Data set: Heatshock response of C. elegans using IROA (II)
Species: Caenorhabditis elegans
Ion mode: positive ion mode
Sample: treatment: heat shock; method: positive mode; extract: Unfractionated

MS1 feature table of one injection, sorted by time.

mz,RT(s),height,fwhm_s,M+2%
185.148,115,9.7e5,4,-
401.989,115,7.1e5,4,-
192.171,115,6.8e5,4,-
190.165,115,6.3e5,4,-
193.175,115,5.5e5,4,-
147.140,116,8.6e6,4,-
151.154,116,7.0e6,6,-
141.066,116,3.7e6,6,-
146.082,116,3.1e6,9,-
143.032,116,3.0e6,6,-
146.042,116,1.5e6,4,-
142.069,116,1.0e6,4,-
220.974,116,7.2e5,6,-
133.124,116,6.3e5,4,-
135.131,116,6.2e5,4,-
148.144,117,8.4e6,6,-
143.064,117,3.2e6,6,-
128.107,117,1.9e6,6,-
215.016,117,1.6e6,6,-
121.040,117,1.3e6,9,-
132.120,117,8.4e5,4,-
131.117,117,7.8e5,6,-
216.081,117,6.8e5,4,-
127.060,117,5.9e5,4,-
210.061,118,2.4e6,6,-
211.064,118,7.6e5,4,-
193.034,118,6.5e5,4,-
175.024,118,6.2e5,4,-
125.065,119,5.2e6,5,-
127.069,119,4.3e6,4,-
125.064,119,3.4e6,4,-
184.136,119,1.9e6,4,-
189.152,119,1.6e6,4,-
191.159,119,1.1e6,4,-
190.156,119,9.2e5,4,-
217.068,119,8.1e5,4,-
212.113,119,7.9e5,7,-
188.149,119,7.6e5,4,-
150.095,119,6.3e5,5,-
147.085,119,5.5e5,5,-
182.129,120,1.9e6,4,-
183.132,120,1.1e6,4,-
81.521,120,6.0e5,17,-
196.181,121,3.4e6,4,-
79.018,121,3.2e6,62,-
203.204,121,2.5e6,4,-
90.526,121,1.7e6,58,-
197.184,121,1.5e6,4,-
202.201,121,1.2e6,4,-
304.179,121,1.0e6,4,-
308.193,121,7.9e5,4,-
311.203,121,7.5e5,4,-
200.194,121,7.2e5,4,-
307.189,121,6.4e5,4,-
301.169,121,6.4e5,4,-
201.197,121,5.4e5,4,-
125.071,124,1.3e6,4,-
174.146,124,1.1e6,4,-
173.140,124,9.4e5,4,-
145.108,125,1.3e6,5,-
266.173,125,1.2e6,6,-
262.159,125,6.5e5,6,-
149.082,126,8.9e6,6,6
150.089,126,8.1e6,4,-
132.057,126,6.9e6,3,-
157.049,126,5.4e6,4,-
229.975,126,4.1e6,4,-
84.045,126,3.7e6,6,-
156.045,126,2.9e6,4,-
88.058,126,2.3e6,6,-
234.991,126,2.0e6,4,-
264.109,126,1.6e6,3,-
155.042,126,1.4e6,3,-
233.988,126,1.4e6,4,-
261.156,126,1.4e6,4,-
87.055,126,1.1e6,6,-
85.048,126,7.6e5,6,-
271.000,126,6.1e5,12,-
219.019,126,5.8e5,6,-
232.013,126,5.6e5,7,-
232.985,126,5.4e5,7,-
286.151,128,5.7e5,4,-
170.039,129,8.3e6,5,18
247.140,129,5.4e6,5,-
89.060,129,4.8e6,6,-
248.143,129,2.3e6,5,-
256.170,129,2.3e6,5,-
198.124,129,2.0e6,4,-
202.137,129,1.9e6,4,-
203.140,129,1.9e6,4,-
191.023,129,1.9e6,4,-
255.167,129,1.8e6,5,-
206.995,129,1.5e6,4,-
273.977,129,1.1e6,5,-
286.223,129,1.1e6,5,-
268.960,129,1.1e6,5,-
254.163,129,9.9e5,5,-
290.236,129,9.9e5,5,-
283.213,129,9.7e5,4,-
207.154,129,8.6e5,4,-
